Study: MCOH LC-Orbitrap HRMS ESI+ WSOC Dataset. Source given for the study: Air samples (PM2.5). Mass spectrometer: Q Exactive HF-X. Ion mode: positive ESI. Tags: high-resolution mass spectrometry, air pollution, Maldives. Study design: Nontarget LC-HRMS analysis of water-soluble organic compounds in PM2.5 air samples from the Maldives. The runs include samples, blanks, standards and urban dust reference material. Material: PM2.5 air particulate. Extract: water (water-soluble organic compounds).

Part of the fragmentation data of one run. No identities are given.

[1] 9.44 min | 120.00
Dominant (above 50% of base peak): 55.0546,57.0702
Major (20-50%): 74.0965
Minor (5-20%): 53.0026,53.0389,55.0182,56.0498,58.0654,60.0447,67.0544,79.0591,81.0773,83.0931,91.0595

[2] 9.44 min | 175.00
Dominant (above 50% of base peak): 55.0546,81.0773,83.0931,98.0998,138.1278
Major (20-50%): 56.0498,100.1155,116.1071
Minor (5-20%): 53.0389,73.0761,79.0591,82.0807,96.0488,97.0682

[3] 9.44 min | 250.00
Dominant (above 50% of base peak): 85.0716,138.1278,196.1697
Major (20-50%): 55.0546,56.0498,81.0773,154.0863,206.1904
Minor (5-20%): 53.0389,79.0591,83.0931,91.0595,139.1311,197.1732

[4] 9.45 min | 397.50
Dominant (above 50% of base peak): 59.0606
Major (20-50%): 81.0773,198.1853
Minor (5-20%): 55.0546,67.0544,79.0591,83.0931,87.0501,91.0595,95.0535,100.1155,130.1591,196.1697,236.1645

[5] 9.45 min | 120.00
Dominant (above 50% of base peak): 55.0546,57.0702
Major (20-50%): 74.0965
Minor (5-20%): 53.0026,53.0389,55.0182,56.0498,58.0654,60.0447,67.0544,79.0591,81.0773,83.0931,91.0595

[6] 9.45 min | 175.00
Dominant (above 50% of base peak): 55.0546,81.0773,83.0931,98.0998,138.1278
Major (20-50%): 56.0498,100.1155,116.1070
Minor (5-20%): 53.0389,73.0761,79.0591,82.0807,96.0488,97.0682

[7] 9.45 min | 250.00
Dominant (above 50% of base peak): 85.0716,138.1278,196.1697
Major (20-50%): 55.0546,56.0498,81.0773,154.0863,206.1905
Minor (5-20%): 53.0390,79.0591,83.0931,91.0595,97.0682,124.1122

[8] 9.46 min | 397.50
Dominant (above 50% of base peak): 59.0606
Major (20-50%): 198.1852
Minor (5-20%): 55.0545,67.0544,79.0590,81.0773,83.0931,87.0500,91.0594,95.0535,100.1155,105.0711,130.1591,196.1696

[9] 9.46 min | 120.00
Dominant (above 50% of base peak): 55.0546,57.0702
Major (20-50%): 74.0965
Minor (5-20%): 53.0026,53.0389,55.0182,56.0498,58.0654,60.0447,67.0544,79.0591,81.0773,83.0931,91.0595

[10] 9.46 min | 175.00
Dominant (above 50% of base peak): 55.0546,81.0773,83.0931,98.0998,138.1278
Major (20-50%): 56.0498,100.1155,116.1071
Minor (5-20%): 53.0390,73.0761,79.0591,96.0488,97.0682,114.0914

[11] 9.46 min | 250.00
Dominant (above 50% of base peak): 85.0716,138.1278,196.1696
Major (20-50%): 55.0546,56.0498,81.0773,83.0931,206.1904
Minor (5-20%): 53.0389,79.0591,91.0595,97.0682,154.0863,197.1730

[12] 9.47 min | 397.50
Dominant (above 50% of base peak): 59.0606
Major (20-50%): 198.1853
Minor (5-20%): 55.0546,67.0544,79.0591,81.0773,83.0931,87.0501,89.0658,91.0595,95.0535,100.1155,130.1591,196.1697

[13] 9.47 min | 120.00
Dominant (above 50% of base peak): 55.0546,57.0702
Major (20-50%): 74.0965,91.0595
Minor (5-20%): 53.0026,53.0390,55.0182,56.0498,58.0654,60.0447,67.0544,79.0591,81.0773,83.0931

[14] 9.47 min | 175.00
Dominant (above 50% of base peak): 55.0546,56.0498,81.0773,83.0931,98.0998,138.1278
Major (20-50%): 100.1155,116.1071
Minor (5-20%): 53.0389,73.0761,79.0591,96.0488,97.0682,114.0915

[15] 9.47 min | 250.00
Dominant (above 50% of base peak): 85.0716,138.1278,196.1696
Major (20-50%): 55.0546,56.0498,79.0591,81.0773,83.0931,206.1904
Minor (5-20%): 53.0389,59.0607,91.0594,95.0535,154.0863

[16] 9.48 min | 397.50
Dominant (above 50% of base peak): 59.0606
Minor (5-20%): 55.0545,67.0544,79.0590,81.0773,83.0931,87.0500,89.0658,91.0594,95.0535,100.1155,130.1591,196.1696,198.1852

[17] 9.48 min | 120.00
Dominant (above 50% of base peak): 55.0546,57.0702
Major (20-50%): 74.0965,91.0595
Minor (5-20%): 53.0026,53.0390,55.0182,56.0498,58.0654,60.0447,67.0544,79.0591,81.0773,83.0931

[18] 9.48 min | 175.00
Dominant (above 50% of base peak): 55.0546,56.0498,81.0773,83.0931,98.0998,138.1278
Major (20-50%): 96.0488,100.1155,116.1071
Minor (5-20%): 53.0390,73.0761,79.0591,97.0682,139.1311

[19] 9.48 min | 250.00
Dominant (above 50% of base peak): 85.0716,138.1278,196.1697
Major (20-50%): 55.0546,56.0498,79.0591,81.0773,83.0931,91.0595,206.1905
Minor (5-20%): 53.0389,59.0607,65.0388,154.0863

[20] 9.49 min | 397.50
Dominant (above 50% of base peak): 59.0606
Minor (5-20%): 55.0545,67.0544,79.0590,81.0773,83.0931,87.0500,89.0658,91.0594,95.0535,100.1155,130.1591,196.1696,198.1852

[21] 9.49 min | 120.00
Dominant (above 50% of base peak): 55.0546,57.0702
Major (20-50%): 74.0965,91.0595
Minor (5-20%): 53.0026,53.0390,55.0182,58.0654,60.0447,67.0544,79.0591,81.0773,83.0931,95.0536

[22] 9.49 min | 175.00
Dominant (above 50% of base peak): 55.0546,56.0498,81.0773,83.0931,98.0998,138.1279
Major (20-50%): 96.0488,100.1155,116.1071
Minor (5-20%): 53.0390,73.0761,79.0591,97.0682,139.1311

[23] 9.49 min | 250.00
Dominant (above 50% of base peak): 85.0716,138.1278,196.1696
Major (20-50%): 55.0546,56.0498,59.0607,79.0591,81.0773,83.0931,91.0594,206.1904
Minor (5-20%): 53.0389,65.0388,95.0535

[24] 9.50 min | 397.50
Dominant (above 50% of base peak): 59.0606
Minor (5-20%): 55.0546,67.0544,79.0591,81.0773,83.0931,87.0501,89.0658,91.0595,95.0535,100.1155,130.1591,196.1697,198.1853

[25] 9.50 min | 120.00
Dominant (above 50% of base peak): 55.0546,57.0702
Major (20-50%): 60.0447,74.0965,91.0595
Minor (5-20%): 53.0026,53.0390,55.0182,58.0654,65.0388,67.0544,79.0591,81.0773,83.0931

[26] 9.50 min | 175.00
Dominant (above 50% of base peak): 55.0546,56.0498,81.0773,83.0931,98.0998,138.1278
Major (20-50%): 96.0488,100.1155,116.1071
Minor (5-20%): 53.0390,73.0761,79.0591,97.0682,114.0915

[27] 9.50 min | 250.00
Dominant (above 50% of base peak): 55.0546,81.0773,85.0716,138.1278,196.1697
Major (20-50%): 56.0498,59.0607,79.0591,83.0931,91.0595,206.1905
Minor (5-20%): 53.0389,65.0388,95.0535

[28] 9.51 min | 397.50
Dominant (above 50% of base peak): 59.0606
Minor (5-20%): 55.0546,67.0544,79.0591,81.0773,83.0931,87.0501,89.0658,91.0594,95.0535,100.1155,130.1591,196.1696,198.1852

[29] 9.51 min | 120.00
Dominant (above 50% of base peak): 55.0546,57.0702
Major (20-50%): 60.0447,74.0965,83.0931,91.0595
Minor (5-20%): 53.0026,53.0389,55.0182,58.0654,65.0388,67.0544,79.0591,81.0773

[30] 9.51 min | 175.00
Dominant (above 50% of base peak): 55.0546,56.0498,81.0773,83.0931,138.1278
Major (20-50%): 96.0488,98.0998,100.1155,116.1071
Minor (5-20%): 53.0390,73.0761,79.0591,97.0682,114.0914
